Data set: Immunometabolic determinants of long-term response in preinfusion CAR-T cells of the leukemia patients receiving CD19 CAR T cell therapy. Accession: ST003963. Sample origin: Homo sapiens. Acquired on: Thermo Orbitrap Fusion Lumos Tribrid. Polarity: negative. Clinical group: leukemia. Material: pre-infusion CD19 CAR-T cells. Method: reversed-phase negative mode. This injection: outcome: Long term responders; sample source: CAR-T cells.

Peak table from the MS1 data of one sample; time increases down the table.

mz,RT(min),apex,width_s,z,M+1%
233.005,11.83,1.8e5,16,-,-
575.017,11.83,1.8e5,9,-,-
507.010,11.83,1.7e5,11,-,-
469.031,11.83,1.7e5,15,-,-
362.991,11.83,1.7e5,13,-,-
356.982,11.83,1.7e5,10,-,-
550.998,11.83,1.7e5,11,-,-
573.001,11.83,1.7e5,8,-,-
417.018,11.83,1.7e5,14,-,-
477.019,11.83,1.7e5,13,-,-
547.023,11.83,1.6e5,11,-,-
196.986,11.83,1.6e5,13,-,-
506.992,11.83,1.6e5,11,-,-
429.019,11.83,1.6e5,14,-,-
340.987,11.83,1.5e5,12,-,-
537.001,11.83,1.5e5,9,-,-
528.994,11.83,1.5e5,14,-,-
535.004,11.83,1.5e5,13,-,-
561.001,11.83,1.5e5,15,-,-
569.026,11.83,1.5e5,12,-,-
511.023,11.83,1.5e5,14,-,-
313.011,11.83,1.4e5,13,-,-
295.001,11.83,1.4e5,13,-,-
486.985,11.83,1.4e5,12,-,-
530.992,11.83,1.4e5,13,-,-
305.024,11.83,1.3e5,15,-,-
271.001,11.83,1.3e5,19,-,-
178.994,11.83,1.3e5,13,-,-
520.988,11.83,1.3e5,10,-,-
557.028,11.83,1.3e5,7,-,-
325.011,11.83,1.3e5,16,-,-
303.008,11.83,1.3e5,21,-,-
370.980,11.83,1.3e5,13,-,-
496.989,11.83,1.2e5,14,-,-
559.025,11.83,1.2e5,5,-,-
476.983,11.83,1.2e5,17,-,-
489.019,11.83,1.2e5,13,-,-
406.980,11.83,1.1e5,8,-,-
360.977,11.83,1.1e5,7,-,-
379.021,11.83,1.0e5,13,-,-
367.021,11.83,9.7e4,18,-,-
357.017,11.83,9.4e4,17,-,-
597.000,11.83,9.0e4,9,-,-
312.977,11.83,8.7e4,7,-,-
418.997,11.84,3.6e5,13,-,-
324.994,11.84,3.3e5,13,-,-
405.018,11.84,3.1e5,15,-,-
323.014,11.84,2.9e5,15,-,-
468.994,11.84,2.9e5,12,-,-
316.987,11.84,2.8e5,11,-,-
393.000,11.84,2.7e5,11,-,-
380.999,11.84,2.7e5,13,-,-
436.988,11.84,2.6e5,12,-,-
431.016,11.84,2.5e5,15,-,-
208.984,11.84,2.5e5,12,-,-
516.995,11.84,2.5e5,11,-,-
178.292,11.84,2.3e5,12,-,-
240.991,11.84,2.3e5,16,-,-
478.998,11.84,2.3e5,12,-,-
531.011,11.84,2.2e5,14,-,-
453.000,11.84,2.2e5,13,-,-
444.995,11.84,2.2e5,12,-,-
349.013,11.84,2.1e5,13,-,-
365.006,11.84,2.1e5,15,-,-
446.992,11.84,2.1e5,12,-,-
224.996,11.84,2.0e5,11,-,-
400.988,11.84,2.0e5,12,-,-
426.985,11.84,2.0e5,10,-,-
414.986,11.84,1.9e5,12,-,-
514.998,11.84,1.9e5,8,-,-
485.007,11.84,1.8e5,11,-,-
353.005,11.84,1.8e5,15,-,-
361.012,11.84,1.8e5,17,-,-
292.988,11.84,1.7e5,13,-,-
535.024,11.84,1.7e5,11,-,-
437.007,11.84,1.7e5,13,-,-
467.016,11.84,1.7e5,17,-,-
457.013,11.84,1.7e5,14,-,-
517.013,11.84,1.6e5,12,-,-
428.982,11.84,1.6e5,10,-,-
322.979,11.84,1.6e5,11,-,-
454.998,11.84,1.6e5,15,-,-
543.011,11.84,1.5e5,11,-,-
559.004,11.84,1.5e5,13,-,-
346.978,11.84,1.4e5,10,-,-
540.995,11.84,1.4e5,12,-,-
464.982,11.84,1.3e5,11,-,-
518.991,11.84,1.3e5,11,-,-
663.013,11.84,1.3e5,9,-,-
551.036,11.84,1.3e5,7,-,-
523.023,11.84,1.3e5,13,-,-
430.981,11.84,1.3e5,10,-,-
419.015,11.84,1.2e5,17,-,-
512.983,11.84,1.2e5,8,-,-
631.005,11.84,1.2e5,9,-,-
454.979,11.84,1.2e5,8,-,-
418.980,11.84,1.2e5,12,-,-
330.984,11.84,1.1e5,15,-,-
132.991,11.84,1.1e5,18,-,-
173.004,11.84,1.1e5,19,-,-
536.982,11.84,1.1e5,4,-,-
609.001,11.84,1.0e5,11,-,-
507.030,11.84,1.0e5,6,-,-
567.030,11.84,1.0e5,15,-,-
473.026,11.84,1.0e5,6,-,-
372.976,11.84,9.7e4,4,-,-
478.980,11.84,9.1e4,7,-,-
587.040,11.84,9.1e4,3,-,-
555.031,11.84,8.9e4,11,-,-
201.072,11.85,3.3e5,9,-,-
201.073,11.85,3.0e5,4,-,-
286.996,11.85,3.0e5,11,-,-
394.998,11.85,2.1e5,11,-,-
284.998,11.85,2.0e5,16,-,-
470.992,11.85,1.9e5,10,-,-
385.012,11.85,1.8e5,17,-,-
495.029,11.85,1.8e5,13,-,-
579.031,11.85,1.7e5,10,-,-
422.991,11.85,1.7e5,13,-,-
552.995,11.85,1.7e5,3,-,-
199.022,11.85,1.7e5,8,-,-
472.988,11.85,1.6e5,10,-,-
245.003,11.85,1.6e5,7,-,-
564.994,11.85,1.6e5,10,-,-
469.013,11.85,1.5e5,15,-,-
197.004,11.85,1.5e5,20,-,-
485.026,11.85,1.4e5,13,-,-
505.032,11.85,1.4e5,7,-,-
393.019,11.85,1.2e5,17,-,-
390.986,11.85,1.2e5,13,-,-
466.980,11.85,1.2e5,7,-,-
509.026,11.85,1.2e5,13,-,-
655.026,11.85,1.1e5,8,-,-
527.036,11.85,1.1e5,16,-,-
471.028,11.85,1.0e5,13,-,-
673.018,11.85,9.8e4,9,-,-
359.015,11.85,9.1e4,10,-,-
244.986,11.86,3.7e5,12,-,-
808.286,11.86,3.6e5,9,-,-
455.016,11.86,2.8e5,13,-,-
168.990,11.86,2.4e5,7,-,-
118.993,11.86,2.2e5,9,-,-
513.020,11.86,2.1e5,14,-,-
338.990,11.86,2.0e5,13,-,-
236.996,11.86,2.0e5,13,-,-
497.026,11.86,1.8e5,15,-,-
538.998,11.86,1.7e5,14,-,-
447.136,11.86,1.5e5,4,-,-
280.986,11.86,1.4e5,16,-,-
252.975,11.86,1.3e5,10,-,-
498.985,11.86,1.3e5,13,-,-
185.003,11.86,1.1e5,17,-,-
787.026,11.86,1.0e5,4,-,-
175.000,11.86,8.8e4,5,-,-
296.981,11.88,1.9e5,12,-,-
566.991,11.88,1.9e5,8,-,-
526.998,11.88,1.8e5,12,-,-
545.007,11.88,1.7e5,12,-,-
615.011,11.88,1.5e5,15,-,-
519.010,11.88,1.4e5,14,-,-
542.991,11.88,1.0e5,16,-,-
419.034,11.88,1.0e5,18,-,-
262.995,11.89,1.9e5,15,-,-
333.018,11.89,1.8e5,15,-,-
121.944,11.89,1.4e5,5,-,-
501.020,11.89,1.2e5,15,-,-
567.011,11.89,1.1e5,3,-,-
574.998,11.89,1.0e5,2,-,-
134.895,11.90,3.1e5,11,-,-
532.926,11.90,2.2e5,4,-,-
202.122,11.90,2.2e5,9,-,-
581.008,11.90,1.9e5,11,-,-
460.989,11.90,1.9e5,13,-,-
231.006,11.90,1.5e5,4,-,-
427.022,11.90,1.5e5,15,-,-
212.911,11.90,1.5e5,3,-,-
587.016,11.90,1.3e5,16,-,-
210.999,11.90,1.2e5,4,-,-
577.014,11.90,1.1e5,6,-,-
488.982,11.90,1.0e5,10,-,-
164.997,11.90,9.7e4,7,-,-
677.028,11.90,9.0e4,2,-,-
558.984,11.90,8.4e4,6,-,-
119.947,11.90,3.5e5,6,-,-
382.131,11.90,2.2e5,3,-,-
365.141,11.90,1.9e5,3,-,-
497.168,11.90,1.7e5,3,-,-
573.021,11.90,1.6e5,12,-,-
465.305,11.90,1.5e5,3,-,-
350.929,11.90,1.3e5,5,-,-
323.910,11.90,1.1e5,4,-,-
885.551,11.91,2.6e5,5,1,55
418.916,11.91,1.4e5,6,-,-
401.926,11.92,2.7e5,4,-,-
265.951,11.92,2.4e5,6,-,-
235.000,11.92,1.1e5,6,-,-
599.017,11.92,9.2e4,7,-,-
486.904,11.92,8.8e4,2,-,-
583.042,11.92,6.9e4,5,-,-
333.938,11.93,3.6e5,5,-,-
